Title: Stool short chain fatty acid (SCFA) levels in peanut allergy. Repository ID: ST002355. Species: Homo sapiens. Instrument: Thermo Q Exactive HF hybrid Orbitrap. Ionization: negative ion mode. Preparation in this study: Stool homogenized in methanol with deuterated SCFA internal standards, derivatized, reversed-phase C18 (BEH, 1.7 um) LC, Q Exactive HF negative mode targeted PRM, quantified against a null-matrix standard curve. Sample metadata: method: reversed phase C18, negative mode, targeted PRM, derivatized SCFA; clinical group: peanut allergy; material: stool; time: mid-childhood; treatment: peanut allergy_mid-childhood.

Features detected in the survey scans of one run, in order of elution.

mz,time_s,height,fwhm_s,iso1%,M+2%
210.8339,272,8.3e3,5,-,-
191.9312,272,8.1e3,9,-,-
177.9402,272,7.7e3,3,-,-
248.9803,272,6.2e3,6,-,-
353.8572,272,1.3e4,4,-,-
369.8613,272,6.8e3,7,-,-
219.9309,273,1.7e4,40,-,-
222.9833,273,8.0e3,11,-,-
216.9186,273,6.5e3,3,-,-
249.0192,273,6.1e3,8,-,-
259.8972,273,1.0e4,56,-,-
191.0190,273,8.0e3,3,-,-
219.0083,273,7.5e3,4,-,-
154.0137,273,6.1e3,5,-,-
173.0812,274,7.6e3,7,-,-
289.9369,274,6.1e3,3,-,-
353.8559,274,9.6e3,4,-,-
200.9191,274,8.8e3,61,-,-
323.9007,274,8.0e3,21,-,-
228.9939,274,7.3e3,8,-,-
174.8278,274,9.4e3,5,-,-
230.9136,274,7.5e3,9,-,-
252.8837,274,7.5e3,4,-,-
181.9370,274,7.0e3,3,-,-
293.0612,275,4.0e4,4,-,-
180.9226,275,9.2e3,4,-,-
258.8191,275,9.1e3,8,-,-
354.8355,275,8.0e3,5,-,-
179.8619,275,7.6e3,3,-,-
254.9548,275,6.2e3,2,-,-
257.0055,275,6.1e3,9,-,-
172.0276,275,6.1e3,7,-,-
235.9905,275,3.6e4,3,-,-
243.9469,275,1.0e4,38,-,-
255.0262,275,8.1e3,14,-,-
319.8877,275,8.1e3,23,-,-
170.9435,275,4.0e4,6,-,-
174.9968,275,8.3e3,5,-,-
298.9402,275,8.2e3,5,-,-
191.0182,275,7.6e3,5,-,-
228.9634,275,7.3e3,7,-,-
197.0426,275,6.4e3,9,-,-
351.9009,275,6.0e3,10,-,-
344.9793,275,6.0e3,5,-,-
283.9470,275,2.0e4,62,-,-
243.8781,275,7.1e3,3,-,-
235.8501,276,1.1e4,10,-,-
181.8383,276,6.3e3,4,-,-
180.9228,276,1.1e4,4,-,-
259.9339,276,7.4e3,20,-,-
470.2524,277,1.8e4,3,-,-
353.8564,277,1.3e4,7,-,-
277.9368,277,8.5e3,6,-,-
299.8413,277,6.6e3,6,-,-
235.9904,277,3.3e4,3,-,-
174.8282,277,1.0e4,4,-,-
231.8631,277,7.8e3,12,-,-
310.1159,277,3.0e4,4,-,-
207.9842,277,1.3e4,3,-,-
308.8750,277,6.2e3,2,-,-
168.9802,277,6.0e3,3,-,-
288.0298,277,9.0e3,4,-,-
248.9187,277,7.3e3,5,-,-
321.1206,277,7.2e3,5,-,-
184.0245,277,6.3e3,4,-,-
373.1157,278,1.8e4,3,-,-
492.8060,278,6.6e3,12,-,-
375.8626,278,6.2e3,3,-,-
253.8268,278,8.0e3,11,-,-
199.8506,278,7.8e3,6,-,-
372.9035,278,7.6e3,6,-,-
247.8854,278,7.1e3,2,-,-
309.9136,278,6.7e3,3,-,-
327.8437,278,6.3e3,2,-,-
228.8976,278,6.0e3,3,-,-
235.8623,278,3.5e4,10,-,-
213.9634,278,1.2e4,4,-,-
273.8846,278,7.9e3,8,-,-
219.0083,278,6.4e3,2,-,-
326.9038,279,6.6e3,2,-,-
170.9434,279,4.0e4,1,-,-
227.9666,279,7.4e3,3,-,-
255.9511,279,6.6e3,3,-,-
304.9173,279,2.1e4,22,-,-
185.0272,279,7.2e3,7,-,-
223.9178,279,6.9e3,2,-,-
211.9179,279,6.6e3,17,-,-
320.8645,279,8.1e3,20,-,-
228.9027,279,6.4e3,3,-,-
416.8472,279,6.1e3,5,-,-
259.8824,280,7.9e3,4,-,-
181.8383,280,7.6e3,1,-,-
264.9094,280,7.4e3,8,-,-
200.9328,280,6.9e3,19,-,-
239.1287,280,6.2e3,11,-,-
446.7664,280,6.2e3,6,-,-
214.0483,280,7.1e3,12,-,-
369.8614,280,6.1e3,3,-,-
194.0566,280,8.6e3,12,-,-
298.9404,280,7.6e3,6,-,-
170.9434,281,3.5e4,1,-,-
242.8745,281,9.4e3,29,-,-
230.9136,281,7.3e3,8,-,-
225.8459,281,6.8e3,12,-,-
174.8280,281,6.7e3,5,-,-
200.9976,281,6.7e3,7,-,-
182.9880,281,7.5e3,14,-,-
242.8872,281,6.6e3,8,-,-
355.8938,281,6.3e3,2,-,-
191.9301,281,8.9e3,9,-,-
221.0040,281,7.8e3,7,-,-
179.8916,281,7.0e3,7,-,-
166.9071,282,8.5e3,14,-,-
299.0161,282,7.8e3,10,-,-
223.9178,282,6.8e3,5,-,-
355.8557,282,8.4e3,5,-,-
307.9165,282,8.4e3,33,-,-
157.9304,282,7.2e3,10,-,-
172.0276,282,6.9e3,3,-,-
255.9184,282,6.3e3,3,-,-
295.0871,282,2.3e4,6,-,-
322.0795,282,1.0e4,8,-,-
191.0192,282,9.9e3,8,-,-
276.9917,282,9.3e3,13,-,-
253.8268,282,7.2e3,13,-,-
327.8595,282,6.6e3,15,-,-
235.9903,282,3.5e4,9,-,-
207.9840,282,1.4e4,9,-,-
186.8921,282,7.1e3,15,-,-
256.8220,282,6.5e3,6,-,-
276.8796,282,6.1e3,8,-,-
445.0073,283,2.1e4,3,-,-
432.9814,283,1.1e4,3,-,-
430.9844,283,8.6e3,3,-,-
174.9964,283,8.2e3,12,-,-
156.9149,283,6.8e3,4,-,-
205.8920,283,6.7e3,4,-,-
236.7587,283,6.4e3,6,-,-
166.8938,283,6.2e3,5,-,-
425.1321,283,8.8e3,4,-,-
240.8706,283,8.8e3,23,-,-
272.9249,283,8.9e3,20,-,-
248.9187,283,6.3e3,3,-,-
175.9680,284,6.5e3,4,-,-
228.8976,284,6.3e3,3,-,-
170.9435,284,3.9e4,3,-,-
278.0396,284,7.4e3,4,-,-
181.8383,284,6.6e3,4,-,-
236.0018,284,1.1e4,12,-,-
181.1538,284,9.6e3,3,-,-
386.1209,284,2.8e4,3,-,-
227.9666,284,6.2e3,4,-,-
152.9776,284,6.2e3,4,-,-
255.9510,284,6.1e3,2,-,-
203.0557,285,1.1e4,4,-,-
246.0286,285,1.1e4,4,-,-
257.0054,285,8.7e3,12,-,-
292.0690,285,8.3e3,4,-,-
273.0479,285,7.9e3,3,-,-
418.8463,285,7.6e3,2,-,-
252.8834,285,7.2e3,7,-,-
170.9434,285,3.7e4,2,-,-
216.9369,285,9.2e3,76,-,-
268.0941,285,7.6e3,3,-,-
174.8632,285,6.9e3,7,-,-
235.8496,286,9.2e3,3,-,-
446.9063,286,6.6e3,4,-,-
237.8710,286,6.6e3,3,-,-
259.8824,286,6.1e3,3,-,-
326.9037,286,8.3e3,12,-,-
174.8282,286,7.3e3,5,-,-
353.8573,287,1.1e4,13,-,-
273.0170,287,7.8e3,8,-,-
252.9956,287,6.0e3,3,-,-
195.9272,287,7.6e3,6,-,-
254.9897,287,7.6e3,7,-,-
170.9434,287,3.7e4,1,-,-
235.8513,287,9.3e3,3,-,-
298.9402,287,7.3e3,6,-,-
258.8190,287,6.5e3,3,-,-
310.0683,287,6.3e3,2,-,-
336.8909,288,6.1e3,4,-,-
220.8488,288,6.4e3,17,-,-
232.9147,288,2.2e4,16,-,-
177.8648,288,1.2e4,57,-,-
191.9310,288,6.4e3,3,-,-
297.9753,288,6.3e3,2,-,-
268.8685,288,6.3e3,4,-,-
359.8528,288,6.1e3,4,-,-
223.9178,288,6.1e3,3,-,-
199.9358,289,7.4e3,8,-,-
213.1038,289,7.0e3,4,-,-
219.0083,289,6.7e3,8,-,-
191.0191,289,7.9e3,5,-,-
180.9229,289,1.2e4,17,-,-
273.8846,289,7.6e3,8,-,-
293.0894,289,6.7e3,4,-,-
197.0755,289,6.6e3,16,-,-
181.9313,289,6.5e3,6,-,-
239.1227,289,6.7e3,22,-,-
154.8976,289,6.2e3,1,-,-
171.0267,289,6.1e3,8,-,-
372.9040,290,8.1e3,10,-,-
255.9183,290,6.3e3,2,-,-
256.8220,290,6.2e3,2,-,-
258.8191,290,9.2e3,7,-,-
429.8599,290,7.0e3,20,-,-
231.8631,290,6.6e3,4,-,-
199.8506,290,7.7e3,10,-,-
202.9969,290,6.8e3,17,-,-
268.0578,290,6.5e3,1,-,-
309.0844,290,6.4e3,3,-,-
221.0040,290,6.4e3,5,-,-
395.9616,290,6.0e3,2,-,-
170.9435,290,4.0e4,5,-,-
363.8697,290,8.3e3,25,-,-
222.9834,290,8.1e3,63,-,-
351.9009,290,6.8e3,12,-,-
174.8278,291,7.5e3,4,-,-
277.9368,291,6.5e3,3,-,-
322.1158,291,7.5e3,3,-,-
315.1102,291,1.0e4,3,-,-
355.8938,291,7.0e3,13,-,-
311.8750,291,6.4e3,3,-,-
308.1254,291,6.2e3,2,-,-
174.8282,291,1.0e4,4,-,-
272.8990,291,9.9e3,47,-,-
191.0189,291,8.3e3,3,-,-
248.9186,291,7.5e3,7,-,-
168.9910,291,7.0e3,4,-,-
236.8573,291,6.1e3,3,-,-
353.8558,292,1.1e4,4,-,-
369.8613,292,8.4e3,12,-,-
200.9976,292,6.6e3,9,-,-
180.8614,292,6.0e3,6,-,-
236.9441,292,6.3e3,3,-,-
235.8496,292,1.0e4,4,-,-
298.9402,293,6.7e3,4,-,-
354.8966,293,6.4e3,3,-,-
330.8389,293,9.0e3,7,-,-
211.9179,293,6.7e3,13,-,-
387.8341,293,6.6e3,4,-,-
235.9909,293,3.3e4,6,-,-
207.9844,293,1.2e4,6,-,-
235.8592,293,1.1e4,1,-,-
174.9970,293,8.1e3,7,-,-
327.8595,293,6.8e3,3,-,-
240.9107,293,6.4e3,5,-,-
195.9271,293,6.2e3,7,-,-
173.8285,294,3.6e4,88,-,-
237.0352,294,8.4e3,5,-,-
452.9232,294,7.1e3,4,-,-
264.8893,294,8.2e3,2,-,-
249.9638,294,6.1e3,2,-,-
232.9146,295,2.1e4,3,-,-
235.8513,295,9.8e3,3,-,-
359.8528,295,7.9e3,13,-,-
342.8434,295,7.5e3,22,-,-
336.8909,295,6.2e3,4,-,-
191.0191,295,7.7e3,2,-,-
278.8533,295,7.0e3,14,-,-
200.8895,295,6.9e3,26,-,-
228.9634,295,8.7e3,13,-,-
353.8570,295,1.2e4,5,-,-
175.9680,295,7.7e3,4,-,-
166.8938,295,6.4e3,13,-,-
235.8615,296,3.4e4,16,-,-
405.1031,296,1.1e4,4,-,-
236.0016,296,1.1e4,8,-,-
150.9335,296,1.0e4,23,-,-
264.9094,296,7.1e3,10,-,-
372.9045,296,6.8e3,2,-,-
373.0923,296,1.2e4,3,-,-
455.0517,296,6.6e3,2,-,-
175.8866,296,7.4e3,8,-,-
308.8903,296,7.1e3,6,-,-
288.9367,296,6.8e3,7,-,-
153.0160,296,6.3e3,5,-,-
191.0191,297,7.2e3,5,-,-
452.9233,297,6.2e3,3,-,-
191.9306,297,6.1e3,9,-,-
187.0065,297,7.7e3,18,-,-
236.7587,297,6.7e3,4,-,-
209.0662,297,6.5e3,5,-,-
353.8565,297,1.2e4,4,-,-
257.0055,297,7.0e3,12,-,-
243.8781,298,6.6e3,6,-,-
174.8278,298,6.6e3,3,-,-
372.9038,298,6.3e3,5,-,-
239.0145,298,6.2e3,14,-,-
180.9228,298,9.4e3,4,-,-
203.0557,298,8.6e3,3,-,-
186.1130,298,8.0e3,2,-,-
170.9435,299,4.0e4,5,-,-
270.0557,299,1.6e4,4,-,-
310.0683,299,9.2e3,3,-,-
374.9069,299,6.5e3,7,-,-
387.8341,299,6.1e3,5,-,-
353.8565,300,1.1e4,7,-,-
369.9059,300,7.2e3,7,-,-
228.9938,300,6.5e3,7,-,-
319.8877,300,6.3e3,10,-,-
199.8506,300,6.1e3,6,-,-
235.9904,300,3.1e4,12,-,-
196.9465,301,1.0e4,88,-,-
492.8059,301,7.3e3,5,-,-
207.9839,301,1.2e4,10,-,-
235.8503,301,1.0e4,8,-,-
323.9008,301,7.4e3,27,-,-
222.8990,301,7.4e3,16,-,-
320.8645,301,6.6e3,6,-,-
217.0126,301,6.2e3,7,-,-
359.8714,301,7.7e3,24,-,-
191.0189,301,7.5e3,3,-,-
264.9095,301,6.1e3,4,-,-
156.9150,301,6.1e3,2,-,-
295.1048,301,1.8e4,3,-,-
174.9965,301,8.6e3,11,-,-
185.0061,301,8.3e3,65,-,-
174.8281,301,7.8e3,4,-,-
264.8893,301,6.6e3,12,-,-
330.8389,302,8.8e3,7,-,-
231.8712,302,8.7e3,26,-,-
429.8599,302,7.5e3,21,-,-
182.9880,302,7.1e3,2,-,-
156.9244,302,7.0e3,5,-,-
199.9358,302,6.0e3,1,-,-
258.8191,302,7.7e3,5,-,-
222.9109,302,7.3e3,12,-,-
350.0764,302,7.3e3,3,-,-
358.8104,302,6.3e3,13,-,-
162.9980,302,6.3e3,3,-,-
351.9009,302,6.6e3,4,-,-
170.9435,303,3.9e4,3,-,-
209.0662,303,6.8e3,3,-,-
308.9981,303,8.2e3,13,-,-
191.0187,303,8.0e3,5,-,-
179.8619,303,6.7e3,2,-,-
351.0950,304,1.2e4,3,-,-
213.1038,304,7.7e3,3,-,-
248.9186,304,6.8e3,15,-,-
252.9950,304,6.3e3,16,-,-
336.8909,304,6.2e3,3,-,-
354.8582,304,6.0e3,9,-,-
159.0654,304,8.7e3,65,-,-
355.8937,304,7.4e3,10,-,-
161.9249,304,6.4e3,4,-,-
209.9291,304,6.2e3,5,-,-
307.9165,304,8.5e3,13,-,-
154.8976,305,6.0e3,11,-,-
259.9339,305,8.2e3,37,-,-
242.8746,305,7.1e3,12,-,-
174.8283,305,6.7e3,3,-,-
229.1444,305,1.3e4,3,-,-
214.0483,305,9.4e3,31,-,-
326.9038,305,6.5e3,1,-,-
186.9818,305,6.2e3,3,-,-
191.0191,305,8.4e3,11,-,-
170.9435,306,3.5e4,3,-,-
229.9009,306,8.5e3,5,-,-
318.8751,306,7.5e3,15,-,-
276.9918,306,6.6e3,7,-,-
327.8595,306,6.6e3,3,-,-
374.9069,306,6.5e3,4,-,-
166.8938,306,6.2e3,4,-,-
235.8612,306,3.0e4,8,-,-
353.8566,306,1.0e4,8,-,-
258.8190,306,7.5e3,4,-,-
202.9180,306,6.5e3,6,-,-
368.8898,306,6.3e3,5,-,-
236.8872,307,6.8e3,7,-,-
200.9327,307,6.4e3,15,-,-
227.9666,307,6.9e3,24,-,-
346.8020,307,6.5e3,14,-,-
170.9434,307,3.7e4,4,-,-
210.9832,307,6.9e3,3,-,-
228.9938,307,6.3e3,2,-,-
202.9969,307,6.7e3,4,-,-
288.9366,307,6.5e3,5,-,-
237.8974,308,7.6e3,29,-,-
395.1212,308,6.0e3,1,-,-
323.0999,308,8.3e3,3,-,-
150.9978,308,6.8e3,2,-,-
249.9638,308,6.4e3,2,-,-
235.9914,308,3.0e4,3,-,-
185.0272,308,7.3e3,15,-,-
191.9309,308,7.3e3,8,-,-
311.8750,308,6.0e3,4,-,-
207.9840,309,1.2e4,5,-,-
174.9966,309,8.3e3,5,-,-
240.9107,309,6.8e3,10,-,-
289.9370,309,6.6e3,7,-,-
263.8494,309,6.1e3,4,-,-
175.1160,309,8.7e3,3,-,-
218.9883,309,6.7e3,9,-,-
161.0448,309,6.4e3,4,-,-
253.9037,309,6.3e3,3,-,-
175.9680,309,6.1e3,8,-,-
207.0659,309,3.1e4,3,-,-
235.9888,309,2.6e4,3,-,-
